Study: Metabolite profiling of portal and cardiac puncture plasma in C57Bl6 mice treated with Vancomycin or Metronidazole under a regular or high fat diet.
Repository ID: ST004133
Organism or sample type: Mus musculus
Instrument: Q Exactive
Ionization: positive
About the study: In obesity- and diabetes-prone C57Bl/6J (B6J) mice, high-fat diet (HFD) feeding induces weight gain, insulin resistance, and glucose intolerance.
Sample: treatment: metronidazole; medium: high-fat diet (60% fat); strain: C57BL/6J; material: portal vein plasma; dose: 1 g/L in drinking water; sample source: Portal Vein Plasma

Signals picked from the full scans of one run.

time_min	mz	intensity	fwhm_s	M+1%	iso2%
8.27	210.057	9.1e5	3	-	-
8.27	518.315	9.0e5	10	-	-
8.27	202.052	3.5e5	4	-	-
8.27	371.106	3.0e5	2	-	-
8.27	187.057	2.6e5	2	-	-
8.28	168.047	2.8e5	3	-	-
8.28	207.164	2.5e5	4	25	-
8.28	217.128	4.5e5	3	-	-
8.28	218.047	3.3e5	5	-	-
8.28	385.289	3.7e5	4	-	-
8.30	148.113	2.5e5	5	-	-
8.31	392.255	2.0e6	2	24	-
8.32	243.182	1.6e6	5	16	30
8.34	104.114	6.2e5	3	-	-
8.35	104.112	1.4e6	4	-	-
8.35	104.094	6.1e5	2	-	-
8.36	365.114	1.2e6	4	22	-
8.36	199.156	2.5e5	4	-	-
8.38	123.080	2.6e5	19	-	-
8.39	357.294	1.1e6	3	19	-
8.39	179.151	2.6e5	3	-	-
8.39	222.015	2.5e5	5	-	-
8.39	133.079	3.5e6	1	-	-
8.39	102.127	2.2e6	12	-	-
8.39	540.327	1.1e6	6	65	-
8.39	385.289	9.7e5	3	18	-
8.39	133.073	6.6e5	1	-	-
8.40	276.142	1.2e6	3	15	-
8.40	347.147	2.8e5	4	-	-
8.41	133.073	2.0e6	1	-	-
8.41	288.142	2.3e5	3	-	-
8.41	217.117	2.3e5	3	-	-
8.42	375.713	1.0e6	4	43	-
8.42	417.199	4.5e5	5	-	-
8.43	186.980	1.8e6	14	-	-
8.43	188.977	2.7e5	12	-	-
8.43	90.054	3.0e6	3	4	-
8.43	547.264	1.2e6	4	23	-
8.43	432.168	4.2e5	4	-	-
8.43	145.954	4.1e5	11	-	-
8.43	275.026	2.4e5	4	-	-
8.44	678.330	8.2e5	4	28	-
8.44	176.040	7.1e5	4	-	-
8.44	307.108	3.7e5	4	-	-
8.44	163.122	3.1e5	5	-	-
8.44	72.055	2.5e5	2	-	-
8.44	205.081	2.3e5	4	-	-
8.44	234.000	7.2e5	3	-	-
8.44	525.282	5.4e5	4	29	-
8.44	264.141	3.7e5	5	-	-
8.44	496.337	2.9e5	6	-	-
8.45	152.021	3.6e5	6	-	-
8.45	612.796	3.0e5	2	-	-
8.45	155.055	2.7e5	4	-	-
8.45	155.061	9.4e5	5	-	-
8.45	301.100	3.7e5	4	-	-
8.45	206.044	3.1e5	23	-	-
8.45	235.996	2.5e5	4	-	-
8.45	180.571	8.6e5	4	-	-
8.45	172.058	6.7e5	3	-	-
8.45	438.177	3.2e5	4	-	-
8.45	86.096	3.0e5	2	-	-
8.45	161.969	2.7e5	13	-	-
8.45	286.123	2.2e5	4	-	-
8.46	334.183	4.5e5	4	-	-
8.46	185.988	2.7e5	11	-	-
8.46	114.066	1.1e6	6	-	-
8.46	140.995	7.1e5	13	-	-
8.46	143.958	6.8e5	11	-	-
8.46	111.020	3.1e5	3	-	-
8.46	126.054	2.7e5	15	-	-
8.47	181.073	2.5e5	2	-	-
8.47	361.138	6.7e5	5	-	-
8.47	141.983	2.9e5	12	-	-
8.48	190.118	3.9e5	4	-	-
8.48	162.075	3.0e5	15	-	-
8.48	226.011	7.6e5	8	-	-
8.48	139.987	6.2e5	13	-	-
8.48	491.204	5.7e5	4	31	-
8.48	100.111	2.3e5	16	-	-
8.48	142.990	2.3e5	13	-	-
8.49	360.135	3.3e6	6	-	-
8.49	257.201	1.3e6	4	23	-
8.49	131.533	2.5e5	8	-	-
8.49	102.127	2.2e6	7	-	-
8.49	189.122	1.1e6	4	9	-
8.49	583.400	2.9e5	4	-	-
8.49	228.006	2.6e5	8	-	-
8.50	329.152	2.3e5	2	-	-
8.51	245.074	3.9e5	22	-	-
8.51	234.107	2.8e5	4	-	-
8.51	198.084	2.5e6	3	6	-
8.51	220.065	2.3e5	4	-	-
8.52	292.203	1.1e6	5	34	-
8.52	214.058	5.1e5	2	9	9
8.52	428.331	2.8e5	4	26	-
8.52	562.339	1.4e6	6	56	-
8.52	160.079	3.9e5	4	-	-
8.53	146.080	1.1e6	4	7	-
8.54	132.101	3.7e5	102	9	-
8.54	387.305	3.8e5	4	18	-
8.54	181.987	2.7e5	12	-	-
8.54	301.209	2.2e5	5	36	-
8.54	175.107	2.3e5	4	-	-
8.55	102.127	2.2e6	9	-	-
8.57	174.580	2.2e5	4	28	-
8.58	288.103	6.2e5	4	21	5
8.58	343.085	2.1e6	4	17	10
8.58	327.111	1.7e6	4	17	5
8.58	144.555	4.1e5	4	-	-
8.58	609.251	3.3e5	4	44	10
8.59	154.067	4.3e5	4	25	-
8.59	194.095	3.4e5	4	11	-
8.60	272.206	2.9e5	4	16	-
8.61	198.086	6.0e5	4	-	-
8.61	540.327	2.7e5	8	-	-
8.62	238.044	2.5e5	3	-	-
8.62	216.062	2.2e6	3	6	-
8.62	221.168	1.4e6	3	28	-
8.63	262.127	2.4e5	3	13	-
8.64	253.182	4.2e5	5	-	-
8.64	245.159	4.2e5	4	-	-
8.64	94.045	8.0e5	1	-	-
8.64	112.006	6.2e5	1	-	-
8.64	246.132	3.1e5	4	15	-
8.66	584.352	1.5e6	9	57	-
8.66	112.006	9.7e5	1	-	-
8.67	130.016	1.3e6	2	-	-
8.67	256.211	1.3e6	4	13	-
8.67	132.076	8.3e5	4	-	-
8.67	171.042	7.1e5	7	-	-
8.67	82.537	6.5e5	2	-	-
8.67	284.206	5.5e5	6	30	-
8.67	129.022	3.3e5	6	-	-
8.67	94.045	2.6e6	2	1	-
8.67	261.143	8.1e5	3	13	-
8.68	192.061	3.4e6	6	-	-
8.68	266.014	1.4e6	5	-	-
8.68	146.029	6.5e5	7	15	17
8.68	153.038	5.8e5	6	-	-
8.68	95.043	4.4e5	4	-	-
8.68	154.035	4.1e5	6	5	-
8.68	94.545	3.3e5	5	-	-
8.68	241.998	2.7e6	5	25	26
8.68	111.009	1.1e6	6	7	5
8.68	223.987	6.2e5	5	-	-
8.68	355.977	3.1e5	3	-	-
8.68	177.995	2.4e5	7	-	-
8.68	267.011	1.3e6	5	16	-
8.68	82.537	7.2e5	4	-	-
8.68	194.058	6.1e5	5	10	-
8.68	291.974	5.3e5	5	-	-
8.68	82.013	4.3e5	6	-	-
8.68	268.959	3.7e5	5	-	-
8.68	94.546	2.3e5	5	-	-
8.69	188.021	2.4e5	6	-	-
8.69	244.211	2.8e6	3	12	-
8.69	205.119	6.3e5	1	-	-
8.69	123.040	5.4e5	6	-	-
8.70	94.045	2.6e6	3	-	-
8.70	114.558	6.0e5	6	-	-
8.70	193.061	3.7e5	6	-	-
8.70	276.117	4.6e5	4	-	-
8.71	562.840	2.4e5	1	-	-
8.72	135.101	2.8e5	44	-	-
8.72	239.147	2.7e5	32	-	-
8.72	155.029	2.2e5	5	-	-
8.72	205.120	9.5e5	3	-	-
8.72	145.049	5.9e5	4	-	-
8.72	85.028	6.4e5	4	-	-
8.72	100.111	2.5e5	2	-	-
8.73	226.103	5.4e5	4	-	-
8.73	562.339	3.3e5	6	-	-
8.74	129.065	3.4e5	3	-	-
8.75	322.185	2.7e5	4	29	-
8.76	272.206	4.3e5	4	-	-
8.76	248.147	4.5e5	4	-	-
8.77	102.127	2.1e6	2	-	-
8.77	349.015	3.0e5	4	-	-
8.77	104.106	1.6e6	6	-	-
8.77	166.052	1.1e6	5	6	6
8.77	262.163	9.6e5	4	13	-
8.77	139.122	3.8e5	66	-	-
8.77	606.365	1.6e6	8	58	-
8.78	125.986	1.6e6	2	-	-
8.78	144.981	4.5e5	58	-	-
8.78	102.127	2.0e6	3	-	-
8.79	84.959	3.7e5	2	-	-
8.81	132.138	3.0e5	4	-	-
8.83	163.115	1.0e6	1	-	-
8.83	75.099	5.5e5	12	-	-
8.83	428.279	2.4e5	4	39	-
8.84	102.127	2.1e6	2	-	-
8.84	221.168	2.3e5	4	33	-
8.85	110.008	9.2e5	2	-	-
8.86	100.111	2.3e5	15	8	-
8.87	122.546	5.7e5	2	-	-
8.88	90.525	2.3e5	4	-	-
8.88	273.953	3.8e5	8	-	-
8.89	255.942	5.7e5	8	-	-
